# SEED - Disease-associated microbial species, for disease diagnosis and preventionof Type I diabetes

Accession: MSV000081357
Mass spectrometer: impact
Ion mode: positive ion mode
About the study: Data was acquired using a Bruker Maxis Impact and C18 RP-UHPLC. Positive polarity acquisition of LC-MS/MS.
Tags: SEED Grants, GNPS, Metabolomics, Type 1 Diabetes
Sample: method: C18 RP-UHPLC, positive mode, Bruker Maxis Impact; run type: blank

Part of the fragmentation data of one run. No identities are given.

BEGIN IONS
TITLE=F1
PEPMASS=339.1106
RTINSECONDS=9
105.031 10
163.077 10
252.916 8
258.964 10
261.930 4
276.974 4
285.061 3
290.898 9
294.916 3
296.917 3
299.903 3
308.906 12
314.922 5
337.103 100
339.110 5
END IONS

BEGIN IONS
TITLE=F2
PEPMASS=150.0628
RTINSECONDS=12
77.039 14
95.050 25
105.035 100
106.047 12
END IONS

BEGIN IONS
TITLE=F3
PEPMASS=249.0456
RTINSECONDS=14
101.008 27
111.004 7
113.009 18
119.019 63
129.003 51
130.006 9
131.001 8
131.019 35
137.029 25
143.019 51
147.014 100
148.015 9
149.028 15
155.020 31
159.014 15
161.029 45
171.014 12
173.029 48
175.031 7
177.023 12
185.028 12
189.024 7
END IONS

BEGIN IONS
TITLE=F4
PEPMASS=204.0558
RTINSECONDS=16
81.068 4
84.081 17
85.066 4
98.977 3
99.043 4
101.013 4
102.092 100
103.094 7
114.092 3
119.019 4
123.117 6
131.019 4
133.033 4
145.049 8
146.119 5
151.047 3
156.971 5
158.132 3
184.133 4
202.180 23
204.057 7
END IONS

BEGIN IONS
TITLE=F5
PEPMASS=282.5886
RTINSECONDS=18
85.030 19
97.029 19
127.038 26
138.032 13
143.019 36
147.039 15
153.039 16
155.020 53
156.020 13
161.029 63
162.039 15
167.019 20
173.029 100
174.032 17
175.027 19
183.050 26
185.029 43
186.032 13
192.055 41
203.040 42
221.051 26
245.051 13
END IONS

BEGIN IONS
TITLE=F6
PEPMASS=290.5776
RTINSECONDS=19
98.975 66
110.975 26
119.018 40
127.039 26
128.022 39
128.986 30
140.023 34
146.023 30
146.997 28
155.029 84
158.996 43
161.028 57
164.034 29
170.035 30
170.996 36
177.006 48
189.007 53
191.040 68
200.044 100
201.006 29
219.017 48
237.028 28
END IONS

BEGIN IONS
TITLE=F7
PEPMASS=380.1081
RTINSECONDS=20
155.028 7
164.033 4
170.034 4
191.039 14
200.045 35
203.052 100
209.049 3
END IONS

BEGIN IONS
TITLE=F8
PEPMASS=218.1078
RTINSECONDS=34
77.039 22
95.048 7
105.033 86
106.039 8
112.992 7
136.929 10
143.002 9
145.017 9
149.012 9
156.138 46
160.991 14
174.983 10
179.001 45
182.154 12
188.976 7
197.012 76
198.014 13
198.992 14
200.994 7
215.023 100
216.026 7
218.109 23
END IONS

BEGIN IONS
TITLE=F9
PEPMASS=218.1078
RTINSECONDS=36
77.041 11
84.958 6
95.049 12
105.034 84
116.985 7
117.000 6
156.138 28
156.975 5
160.989 14
170.962 7
173.071 5
174.981 14
179.002 43
197.012 82
198.015 6
198.931 6
198.992 7
200.166 7
200.992 5
215.023 100
216.028 9
218.108 37
END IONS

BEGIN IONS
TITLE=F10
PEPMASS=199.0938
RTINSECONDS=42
91.055 6
95.050 8
97.010 6
105.034 6
106.993 11
116.977 6
124.999 7
138.963 17
140.962 11
151.037 5
152.952 6
156.973 36
158.974 11
170.966 7
174.982 100
175.973 7
176.980 70
179.000 5
187.028 5
192.983 7
194.992 18
197.010 7
END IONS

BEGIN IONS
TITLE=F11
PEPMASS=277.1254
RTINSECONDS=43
112.991 3
170.963 3
181.038 3
189.044 3
198.930 10
203.060 5
207.056 3
215.060 4
216.941 16
219.055 4
233.069 4
234.952 100
235.951 17
236.950 8
252.962 31
253.962 3
258.965 3
259.115 23
277.126 7
END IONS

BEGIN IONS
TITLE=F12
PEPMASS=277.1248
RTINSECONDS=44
185.049 3
198.931 5
203.059 4
215.022 4
215.061 4
216.941 16
234.952 100
235.952 13
236.950 7
247.015 5
252.962 31
254.960 4
259.115 29
277.127 7
END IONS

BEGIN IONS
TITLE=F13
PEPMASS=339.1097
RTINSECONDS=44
105.033 9
149.058 3
157.085 4
163.074 12
187.030 4
215.060 4
290.900 3
308.908 3
337.104 100
337.205 4
339.110 6
END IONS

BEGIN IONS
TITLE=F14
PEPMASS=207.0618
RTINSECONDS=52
84.960 30
98.986 16
102.970 10
104.961 5
105.034 22
116.996 11
120.952 7
122.098 6
122.969 5
137.038 7
138.962 12
140.980 8
144.992 5
147.026 6
156.975 22
158.990 8
174.986 100
175.984 8
179.002 8
184.969 36
192.994 5
197.010 18
END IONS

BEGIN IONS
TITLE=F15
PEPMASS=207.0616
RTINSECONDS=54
84.961 29
95.050 16
98.986 14
102.971 8
105.035 24
109.033 6
116.997 9
120.953 14
127.052 6
135.005 8
137.029 6
138.963 17
144.993 9
149.064 6
156.974 55
170.961 6
174.984 100
175.983 7
179.003 14
184.970 43
192.996 10
197.012 24
END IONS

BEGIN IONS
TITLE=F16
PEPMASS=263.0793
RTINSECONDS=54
98.986 4
144.992 3
163.003 6
173.047 3
199.057 3
205.037 4
215.022 6
217.074 5
234.951 13
237.949 3
244.934 11
252.960 5
261.083 3
261.130 100
END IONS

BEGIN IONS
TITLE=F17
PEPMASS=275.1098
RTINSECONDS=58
187.028 4
198.930 11
216.940 12
217.104 6
231.082 5
234.951 100
235.952 13
236.952 5
252.961 34
253.961 5
259.112 13
275.111 35
END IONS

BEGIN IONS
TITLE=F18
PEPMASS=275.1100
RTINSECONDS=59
187.031 4
198.932 6
205.041 4
216.941 16
217.073 5
217.105 5
231.081 7
234.951 100
235.950 14
236.948 7
252.963 29
253.961 4
259.116 14
275.111 41
END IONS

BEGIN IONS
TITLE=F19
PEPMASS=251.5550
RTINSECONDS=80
84.961 5
110.975 6
123.044 5
128.983 7
139.039 32
165.995 5
167.036 4
179.005 4
185.049 6
191.001 7
197.014 6
198.928 7
200.945 6
203.060 5
209.010 6
215.023 9
216.942 14
227.023 10
234.951 100
235.950 8
245.031 8
247.051 5
END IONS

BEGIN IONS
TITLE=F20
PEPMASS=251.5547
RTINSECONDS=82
98.977 4
110.976 6
123.045 5
139.038 34
146.994 4
165.993 6
174.987 5
184.004 5
185.046 5
191.000 5
197.011 9
198.930 8
203.018 3
209.012 9
211.028 4
215.022 8
216.940 12
227.023 13
234.951 100
235.953 7
245.033 9
248.941 5
END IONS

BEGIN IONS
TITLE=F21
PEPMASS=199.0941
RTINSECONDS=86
91.054 8
105.037 6
106.992 17
120.952 5
125.000 20
127.013 5
133.030 5
138.962 19
140.958 12
152.951 9
152.997 5
156.971 39
157.980 5
158.971 30
174.981 100
175.981 9
176.981 94
192.982 12
194.991 36
197.013 10
END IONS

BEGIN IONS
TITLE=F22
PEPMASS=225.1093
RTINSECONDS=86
84.957 6
105.041 13
107.087 6
111.035 6
120.952 7
126.056 34
127.039 6
127.061 6
138.963 21
140.977 6
156.973 21
166.957 8
174.985 100
176.982 19
184.970 64
194.990 6
197.009 7
200.942 9
203.063 7
215.018 15
223.093 11
225.110 20
END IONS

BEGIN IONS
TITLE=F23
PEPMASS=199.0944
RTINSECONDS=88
105.033 7
106.992 8
120.952 5
125.002 6
133.028 6
134.942 6
138.962 16
140.959 10
151.041 4
156.973 31
158.970 23
174.981 100
175.978 9
176.982 51
179.001 6
192.984 11
194.991 34
197.011 16
END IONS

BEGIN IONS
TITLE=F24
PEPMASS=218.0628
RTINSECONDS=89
77.038 9
95.049 16
99.044 7
105.034 77
141.093 5
144.081 10
160.990 12
167.019 6
170.964 6
173.999 5
174.981 6
179.001 21
180.007 5
194.945 11
197.011 64
198.996 13
201.951 5
215.023 100
216.023 6
END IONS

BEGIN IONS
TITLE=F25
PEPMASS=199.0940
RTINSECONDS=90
77.040 6
95.049 7
105.038 12
106.991 7
116.975 4
120.953 7
122.952 5
125.004 10
133.030 4
138.963 17
140.959 5
156.974 28
158.971 19
170.965 6
174.984 100
175.974 7
176.980 63
177.978 5
179.002 6
192.989 7
194.991 31
197.012 8
END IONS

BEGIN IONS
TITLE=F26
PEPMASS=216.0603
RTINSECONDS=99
77.040 16
84.960 19
95.050 28
105.034 100
131.002 9
141.090 14
144.081 23
145.084 10
158.927 15
160.992 13
179.001 69
194.944 12
197.012 89
198.996 13
203.058 10
END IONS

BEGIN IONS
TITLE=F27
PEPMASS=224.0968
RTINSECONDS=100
84.960 8
123.044 6
134.942 6
138.961 15
139.038 16
151.039 6
152.951 8
156.977 23
166.960 6
170.966 10
174.986 100
176.980 10
179.001 7
183.032 6
184.969 73
188.971 5
197.013 8
200.946 5
202.979 10
215.024 9
END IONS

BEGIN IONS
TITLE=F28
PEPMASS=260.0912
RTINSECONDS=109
84.960 5
98.975 8
116.987 10
159.001 4
181.016 4
194.912 4
197.061 4
198.929 11
199.027 13
212.918 5
216.940 19
217.036 16
218.043 4
230.929 9
234.951 100
235.046 5
235.952 9
236.949 10
241.040 6
248.940 11
252.960 28
254.957 6
END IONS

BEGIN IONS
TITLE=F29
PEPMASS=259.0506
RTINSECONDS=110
98.977 9
105.035 12
142.983 9
197.013 10
197.050 9
198.929 8
199.029 18
212.920 12
215.023 8
215.058 14
216.940 18
217.037 31
230.928 22
234.951 100
235.049 12
235.952 15
236.951 12
241.038 9
248.940 13
252.961 51
254.956 11
259.050 9
END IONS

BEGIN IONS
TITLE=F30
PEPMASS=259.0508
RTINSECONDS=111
98.980 5
105.033 7
171.034 6
197.014 6
197.048 8
198.932 13
199.026 12
212.919 7
215.060 7
216.939 16
217.038 25
230.931 12
231.056 6
234.951 100
235.049 7
235.949 9
236.948 10
245.069 8
248.936 11
252.961 29
254.960 7
259.049 7
END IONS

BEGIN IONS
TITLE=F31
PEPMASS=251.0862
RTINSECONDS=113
174.984 5
197.011 3
198.930 13
200.950 3
215.025 5
216.941 16
234.952 100
235.953 3
236.947 4
END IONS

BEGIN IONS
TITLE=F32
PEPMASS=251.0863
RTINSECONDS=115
174.985 3
179.001 4
197.011 4
198.930 8
200.945 7
215.019 4
216.940 19
230.928 4
234.951 100
235.949 5
END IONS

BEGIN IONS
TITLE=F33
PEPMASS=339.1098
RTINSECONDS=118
105.034 9
137.062 3
163.075 9
197.012 3
199.006 3
205.013 3
215.020 4
217.036 8
235.048 12
258.958 6
261.034 4
277.030 5
285.072 3
290.897 7
295.913 4
296.919 3
305.036 3
308.905 10
331.216 5
337.104 100
337.196 4
339.112 4
END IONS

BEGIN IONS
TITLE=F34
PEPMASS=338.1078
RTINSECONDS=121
163.077 15
217.043 17
227.012 12
235.052 20
243.013 12
258.961 13
276.906 27
294.922 90
296.917 15
308.904 30
312.929 44
313.931 13
338.109 100
END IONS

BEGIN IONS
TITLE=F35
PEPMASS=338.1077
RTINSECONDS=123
105.037 12
144.990 12
185.081 18
215.025 19
217.040 14
242.007 13
258.966 38
276.905 36
294.918 57
308.907 24
312.930 61
314.924 14
317.937 15
338.109 100
END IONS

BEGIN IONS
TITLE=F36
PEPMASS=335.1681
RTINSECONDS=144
105.034 4
137.061 6
149.060 7
150.066 5
167.069 6
215.024 3
219.051 4
294.919 11
303.141 100
304.146 12
312.930 9
335.170 26
END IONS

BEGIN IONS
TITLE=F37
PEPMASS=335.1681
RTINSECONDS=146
149.059 9
150.062 4
181.049 3
276.905 5
294.917 9
303.141 100
304.144 8
312.929 5
335.171 22
END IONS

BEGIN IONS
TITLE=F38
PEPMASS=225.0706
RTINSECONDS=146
105.035 13
105.071 9
110.976 7
116.987 9
119.085 8
135.081 8
137.062 9
138.963 10
151.040 7
152.955 10
156.974 21
158.992 9
167.069 8
174.984 100
175.982 11
176.981 18
178.065 9
178.123 8
184.969 63
197.014 8
202.984 14
206.114 8
END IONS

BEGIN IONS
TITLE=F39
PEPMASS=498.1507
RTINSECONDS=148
115.040 6
133.051 5
153.055 20
154.062 8
170.057 8
185.081 100
186.084 14
194.055 5
197.081 6
209.080 9
219.018 6
227.092 6
232.060 5
237.029 6
251.125 7
259.066 11
268.070 12
281.102 6
313.060 7
317.083 12
351.104 5
403.090 10
END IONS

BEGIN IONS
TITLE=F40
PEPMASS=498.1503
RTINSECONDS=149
133.050 4
153.054 18
154.061 6
158.996 4
167.071 4
170.057 7
185.081 100
186.084 12
197.080 4
209.080 8
219.016 5
223.056 5
227.090 5
237.028 5
251.123 5
259.063 10
268.071 13
313.059 5
317.084 10
403.091 12
445.103 4
471.112 4
END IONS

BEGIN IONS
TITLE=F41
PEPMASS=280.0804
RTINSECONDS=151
92.050 39
98.976 43
108.044 58
110.975 24
116.985 20
124.087 100
124.991 17
125.059 24
128.986 25
143.001 18
146.997 19
153.054 71
154.062 39
156.012 49
161.012 20
169.049 36
170.056 29
185.081 79
186.033 20
204.044 74
213.113 22
259.048 20
END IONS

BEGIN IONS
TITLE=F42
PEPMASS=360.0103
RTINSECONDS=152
105.034 78
154.062 21
155.062 19
163.076 100
181.051 26
185.080 24
217.074 22
225.038 30
229.074 19
231.057 26
231.085 25
233.076 31
257.065 22
259.082 27
275.112 41
301.073 91
302.074 23
305.162 23
317.040 29
319.133 33
335.047 36
353.055 50
END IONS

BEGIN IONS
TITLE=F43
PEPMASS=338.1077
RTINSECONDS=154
124.088 13
160.993 13
167.068 15
181.049 11
215.024 16
229.071 14
245.072 11
251.055 10
258.961 12
276.906 20
294.919 40
299.918 10
312.930 63
314.925 12
338.108 100
END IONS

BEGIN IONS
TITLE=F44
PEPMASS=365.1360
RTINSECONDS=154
180.042 6
198.054 6
207.053 6
216.064 9
219.052 6
226.049 14
243.052 6
250.007 9
271.084 5
275.083 5
275.109 6
277.097 6
279.092 13
289.097 9
317.038 14
319.137 6
335.049 39
347.168 53
348.170 8
353.060 41
355.062 5
363.161 100
END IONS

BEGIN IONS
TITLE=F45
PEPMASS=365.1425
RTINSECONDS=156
180.045 3
305.157 37
306.157 5
317.037 3
335.047 9
347.167 5
353.059 9
363.163 100
END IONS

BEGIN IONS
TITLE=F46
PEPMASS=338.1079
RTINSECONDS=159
199.067 22
215.018 13
215.057 16
217.074 33
225.046 15
233.072 15
243.052 31
255.039 18
261.064 21
276.907 25
294.922 49
308.907 19
312.932 47
314.927 17
338.109 100
END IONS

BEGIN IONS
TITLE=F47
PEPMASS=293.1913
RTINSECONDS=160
81.070 15
84.082 13
85.066 3
95.085 4
99.045 11
101.022 7
102.092 69
103.094 7
105.032 4
123.116 31
128.107 7
145.049 64
146.054 4
193.138 12
197.012 3
202.107 100
203.110 10
215.021 5
217.078 3
228.121 7
258.963 6
284.183 4
END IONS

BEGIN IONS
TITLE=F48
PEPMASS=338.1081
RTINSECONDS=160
84.962 9
133.102 8
149.058 10
159.067 12
181.045 11
197.013 8
199.064 10
225.041 16
233.069 11
258.963 15
261.056 11
276.910 13
279.083 9
294.920 35
296.922 9
308.909 10
312.930 45
338.110 100
END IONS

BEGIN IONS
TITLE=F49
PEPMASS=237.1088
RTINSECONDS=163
84.958 5
95.049 4
105.035 13
149.010 4
161.056 4
179.020 5
198.930 14
199.068 5
200.925 5
216.942 14
218.944 6
234.951 100
END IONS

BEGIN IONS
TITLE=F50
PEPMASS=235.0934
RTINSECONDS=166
98.975 56
105.033 44
105.070 17
151.075 17
152.032 18
159.078 17
193.057 17
197.016 48
198.931 35
203.058 17
215.017 32
215.060 20
216.939 100
235.093 32
END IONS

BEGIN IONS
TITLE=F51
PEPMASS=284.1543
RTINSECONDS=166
95.048 4
97.066 6
105.034 5
109.068 5
121.068 6
197.045 4
203.060 6
209.115 6
215.023 13
215.061 7
223.094 6
227.057 5
233.068 6
234.953 5
235.084 4
247.131 8
257.070 5
265.140 100
266.143 15
269.915 5
282.140 10
284.156 42
END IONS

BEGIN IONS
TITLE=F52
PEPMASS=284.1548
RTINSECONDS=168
105.036 5
107.047 13
116.987 5
135.078 7
149.059 7
153.054 5
163.073 6
167.070 18
173.098 5
195.103 7
215.023 7
215.063 6
217.071 5
233.069 11
234.951 6
244.936 5
247.129 4
265.141 100
266.145 19
269.918 4
282.137 9
284.155 45
END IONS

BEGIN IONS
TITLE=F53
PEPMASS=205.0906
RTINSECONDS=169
98.975 8
100.991 46
104.032 11
113.036 13
117.038 8
119.001 50
126.044 35
137.012 23
139.052 50
143.000 9
145.017 60
148.057 25
155.021 9
161.011 20
161.065 69
163.028 100
174.984 20
179.023 12
181.038 70
183.078 35
189.043 30
205.093 16
END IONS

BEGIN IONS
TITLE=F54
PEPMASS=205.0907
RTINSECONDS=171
84.960 15
98.976 14
100.991 40
105.034 13
113.036 11
119.002 68
126.044 40
137.012 30
139.052 35
143.003 13
145.017 28
148.058 14
156.972 14
158.992 11
161.011 16
161.064 63
163.028 100
174.984 41
181.039 70
183.078 28
184.970 16
189.044 53
END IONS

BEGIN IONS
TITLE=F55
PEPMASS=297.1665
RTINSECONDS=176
105.033 8
149.057 10
158.931 5
179.001 7
181.049 5
197.012 7
203.062 6
205.039 5
211.066 5
213.040 6
215.024 8
217.074 4
229.074 4
230.929 5
231.054 9
233.040 5
248.940 5
249.064 8
258.963 17
279.160 17
295.151 11
297.167 100
END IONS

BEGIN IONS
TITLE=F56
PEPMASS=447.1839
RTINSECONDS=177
103.039 5
213.043 27
215.077 4
231.054 68
231.107 4
232.057 7
233.085 9
235.076 10
239.124 5
243.081 5
247.084 4
249.064 100
250.066 11
271.111 17
273.091 18
285.130 5
289.112 6
291.104 19
383.163 8
387.132 35
388.133 6
447.186 12
END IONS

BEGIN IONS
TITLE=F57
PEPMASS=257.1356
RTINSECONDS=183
95.049 13
105.033 22
149.097 10
159.032 10
167.035 11
179.001 11
181.052 20
197.012 19
198.933 10
199.063 52
203.059 14
215.026 27
215.059 20
216.939 11
217.075 100
218.077 10
233.069 39
234.950 80
235.084 49
236.947 18
252.962 23
257.136 32
END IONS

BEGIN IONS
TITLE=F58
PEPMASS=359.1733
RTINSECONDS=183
105.033 4
163.075 3
181.052 8
197.048 6
199.063 33
215.058 21
217.075 93
218.079 7
233.070 31
235.085 100
236.087 4
END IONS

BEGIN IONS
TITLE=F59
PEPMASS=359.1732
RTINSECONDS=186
98.975 17
105.033 11
107.087 6
116.987 10
137.061 9
158.997 7
161.060 9
163.077 12
167.071 17
177.004 9
181.053 15
189.089 8
197.047 13
199.063 26
203.058 8
215.060 32
217.075 85
233.070 65
234.073 6
235.085 100
236.091 6
249.112 26
END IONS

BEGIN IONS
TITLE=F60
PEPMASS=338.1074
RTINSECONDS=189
98.976 22
99.044 15
116.987 21
167.072 19
181.049 84
182.053 13
215.022 16
227.058 16
232.073 32
233.074 20
234.087 33
271.085 20
273.037 13
279.129 16
294.916 33
312.929 35
319.153 29
320.151 20
321.168 18
336.155 14
336.185 15
338.107 100
END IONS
